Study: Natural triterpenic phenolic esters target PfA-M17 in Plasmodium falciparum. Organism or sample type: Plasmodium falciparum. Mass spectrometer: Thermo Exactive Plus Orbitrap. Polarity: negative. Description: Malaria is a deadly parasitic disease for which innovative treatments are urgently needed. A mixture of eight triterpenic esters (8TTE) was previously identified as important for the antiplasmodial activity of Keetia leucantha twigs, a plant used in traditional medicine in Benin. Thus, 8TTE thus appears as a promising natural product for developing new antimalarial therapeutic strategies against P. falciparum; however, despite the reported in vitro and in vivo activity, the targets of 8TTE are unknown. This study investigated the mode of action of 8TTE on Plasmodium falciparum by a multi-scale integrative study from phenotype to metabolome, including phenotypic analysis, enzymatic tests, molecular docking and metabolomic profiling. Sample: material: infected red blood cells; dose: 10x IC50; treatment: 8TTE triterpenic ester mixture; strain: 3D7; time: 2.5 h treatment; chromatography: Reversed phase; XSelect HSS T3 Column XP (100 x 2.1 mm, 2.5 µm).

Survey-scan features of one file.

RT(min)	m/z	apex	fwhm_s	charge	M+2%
20.18	356.279	5.8e5	5	-	-
20.18	706.534	5.3e5	4	-	-
20.18	286.237	3.7e5	23	-	-
20.19	330.263	7.6e5	7	-	-
20.19	596.425	5.4e5	7	-	-
20.19	360.273	4.3e5	8	-	-
20.19	438.284	3.7e5	34	-	-
20.20	405.251	2.3e6	6	1	35
20.20	412.269	2.2e6	7	1	-
20.20	380.243	1.9e6	6	1	-
20.20	405.274	1.8e6	24	1	-
20.20	455.311	1.4e6	27	1	-
20.20	398.289	1.1e6	29	-	-
20.20	277.227	1.0e6	4	-	-
20.20	307.238	5.0e5	21	-	-
20.20	380.326	4.9e5	5	-	-
20.20	634.477	4.7e5	7	-	-
20.20	388.224	4.2e5	6	-	-
20.20	467.383	3.7e5	20	-	-
20.21	429.295	3.9e6	10	1	-
20.21	465.367	3.8e6	5	1	-
20.21	346.201	2.6e6	6	1	-
20.21	401.300	2.3e6	8	1	-
20.21	537.425	1.9e6	5	1	-
20.21	390.264	1.7e6	6	-	-
20.21	491.287	5.1e5	9	-	-
20.21	438.303	5.0e5	17	-	-
20.21	408.274	2.9e6	5	1	-
20.21	252.159	1.4e6	8	-	-
20.21	515.331	6.7e5	8	-	-
20.21	447.321	6.3e5	6	-	-
20.21	368.290	4.7e5	6	-	-
20.22	302.188	3.2e6	6	1	30
20.22	473.276	2.1e6	7	1	28
20.22	288.217	1.5e6	8	-	-
20.22	410.253	1.4e6	24	-	-
20.22	310.237	1.1e6	6	-	-
20.22	431.339	8.5e5	12	-	-
20.22	343.295	8.4e5	8	-	-
20.22	493.362	8.1e5	6	-	-
20.22	497.321	8.1e5	6	-	-
20.22	459.367	6.9e5	10	-	-
20.22	362.253	4.7e5	6	-	-
20.22	593.524	4.2e5	4	-	-
20.22	526.383	4.2e5	7	-	-
20.22	551.477	3.8e5	3	-	-
20.23	350.232	4.1e6	10	1	-
20.23	349.248	3.7e6	7	1	-
20.23	345.230	2.4e6	5	1	36
20.23	398.308	8.8e5	11	-	-
20.23	444.306	6.9e5	6	-	-
20.23	408.310	4.8e5	7	-	-
20.24	452.372	1.8e6	4	1	-
20.24	386.290	1.2e6	6	-	-
20.24	462.357	5.4e5	3	-	-
20.24	384.285	4.2e5	13	-	-
20.25	371.253	3.3e6	6	-	-
20.25	471.378	1.2e6	8	1	-
20.25	339.300	1.1e6	13	-	-
20.25	485.394	1.0e6	4	-	-
20.25	267.207	1.0e6	10	-	-
20.25	403.295	8.1e5	8	-	-
20.25	360.252	6.5e5	4	-	-
20.25	411.256	4.0e5	3	-	-
20.25	321.225	4.0e5	10	-	-
20.26	387.285	2.2e6	8	1	-
20.26	439.271	1.1e6	5	1	33
20.26	401.264	8.0e5	5	-	-
20.26	269.211	7.1e5	6	-	-
20.26	347.209	5.6e5	5	-	-
20.27	455.383	2.1e6	15	1	-
20.27	437.300	1.9e6	51	-	-
20.27	554.524	1.5e6	12	1	-
20.27	469.326	1.3e6	25	1	-
20.27	386.301	9.7e5	10	-	-
20.27	441.404	6.7e5	8	-	-
20.27	277.179	5.1e5	7	-	-
20.27	349.284	4.2e5	17	-	-
20.28	326.305	2.8e6	43	-	-
20.28	334.237	2.5e6	9	1	-
20.28	455.420	2.4e6	13	1	-
20.28	313.248	1.9e6	6	1	-
20.28	526.456	1.4e6	14	-	-
20.28	298.237	1.2e6	8	1	-
20.28	341.215	5.5e5	12	-	-
20.28	361.269	4.4e5	3	-	-
20.29	410.301	1.0e6	5	1	-
20.29	383.326	6.4e5	6	-	-
20.29	349.225	5.5e5	4	-	-
20.30	433.245	1.4e6	4	1	31
20.31	619.433	1.6e6	4	1	-
20.31	443.383	5.9e5	12	-	-
20.31	527.460	4.6e5	12	-	-
20.32	416.300	4.9e5	7	-	-
20.32	266.147	4.5e5	3	-	-
20.33	333.230	3.8e6	6	-	-
20.33	416.263	2.0e6	12	1	-
20.33	335.227	1.3e6	5	1	-
20.33	368.198	6.7e5	6	-	-
20.34	423.285	1.3e6	52	1	-
20.34	466.363	1.2e6	5	1	-
20.34	420.274	4.1e5	9	-	-
20.35	340.211	2.5e6	13	-	-
20.35	461.300	1.6e6	10	1	-
20.36	370.261	3.4e6	6	1	38
20.36	465.295	1.6e6	6	1	-
20.36	375.240	1.5e6	7	1	34
20.36	331.259	5.8e5	6	-	-
20.36	436.268	4.9e5	8	-	-
20.36	428.319	4.1e5	34	-	-
20.36	422.337	3.9e5	7	-	-
20.36	334.285	3.3e6	6	1	-
20.36	308.222	2.0e6	6	1	-
20.36	355.295	1.8e6	7	1	-
20.36	279.243	1.1e6	4	-	-
20.36	381.311	5.4e5	9	-	-
20.36	454.352	4.0e5	14	-	-
20.37	437.336	1.8e6	6	1	-
20.37	263.164	1.1e6	11	-	-
20.37	364.259	1.1e6	4	1	-
20.37	254.248	8.2e5	4	-	-
20.37	265.179	5.0e5	4	-	-
20.37	442.327	4.9e5	12	-	-
20.37	417.295	3.8e5	24	-	-
20.38	362.232	3.9e5	8	-	-
20.39	297.152	1.0e6	7	-	-
20.39	389.264	9.6e5	11	-	-
20.39	320.306	8.8e5	6	1	-
20.39	470.394	7.5e5	8	-	-
20.39	400.269	6.4e5	10	-	-
20.40	568.540	1.4e6	10	1	-
20.40	415.352	5.4e5	8	-	-
20.40	431.290	5.2e5	11	-	-
20.40	380.327	4.5e5	6	-	-
20.40	413.373	3.9e5	9	-	-
20.40	377.256	3.9e5	6	-	-
20.41	523.373	3.7e6	7	1	-
20.41	341.279	1.2e6	7	1	-
20.41	402.303	4.1e5	7	-	-
20.42	289.154	4.5e5	4	-	-
20.42	271.227	4.3e5	7	-	-
20.42	362.268	3.9e5	5	-	-
20.43	343.295	3.3e6	6	1	-
20.43	450.345	2.6e6	6	-	-
20.43	474.389	2.1e6	6	1	-
20.43	256.191	1.1e6	6	-	-
20.43	404.219	9.2e5	5	-	-
20.43	452.342	7.6e5	6	1	-
20.43	357.311	5.4e5	11	-	-
20.43	445.318	5.2e5	12	-	-
20.44	366.263	8.6e5	20	-	-
20.44	537.388	4.9e5	28	-	-
20.44	389.243	4.9e5	6	-	-
20.44	410.373	4.1e5	6	-	-
20.45	250.180	1.5e6	11	1	-
20.45	373.261	1.2e6	6	1	32
20.45	467.310	1.1e6	9	1	-
20.45	377.292	7.4e5	6	-	-
20.45	443.266	4.4e5	11	-	-
20.45	348.264	3.8e5	17	-	-
20.46	407.290	2.8e6	6	1	-
20.46	393.347	2.5e6	6	1	-
20.46	481.399	1.6e6	21	-	-
20.46	428.263	8.2e5	10	1	-
20.46	429.323	7.9e5	7	-	-
20.46	427.235	7.4e5	4	-	-
20.46	341.316	6.2e5	6	-	-
20.46	475.316	5.1e5	10	-	-
20.47	414.296	3.1e6	6	1	-
20.47	269.222	2.6e6	8	1	-
20.47	262.180	1.5e6	5	1	-
20.47	401.256	1.2e6	7	1	31
20.47	320.198	7.3e5	5	-	-
20.47	305.174	5.3e5	4	-	-
20.47	280.227	5.2e5	6	-	-
20.48	371.326	9.2e5	5	-	-
20.48	323.233	9.1e5	10	-	-
20.49	387.248	4.2e5	4	-	-
20.49	414.248	4.1e5	7	-	-
20.49	437.373	3.8e5	4	-	-
20.50	363.264	1.1e6	10	-	-
20.50	535.373	6.2e5	6	-	-
20.50	447.306	5.9e5	7	-	-
20.50	496.410	4.4e5	11	-	-
20.50	439.272	4.0e5	7	-	-
20.51	447.334	1.8e6	6	1	26
20.51	322.237	1.6e6	10	1	-
20.51	479.311	9.3e5	26	1	-
20.51	492.404	7.2e5	13	1	-
20.51	403.272	7.0e5	13	-	-
20.51	432.382	6.2e5	20	1	-
20.51	482.402	4.9e5	20	-	-
20.52	300.217	2.1e6	5	1	-
20.52	389.279	1.4e6	6	1	-
20.52	477.331	8.3e5	14	1	-
20.52	480.342	4.0e5	21	-	-
20.53	346.258	3.6e6	6	1	-
20.53	416.264	1.5e6	8	1	-
20.53	473.276	5.4e5	6	-	-
20.53	494.394	3.8e5	11	-	-
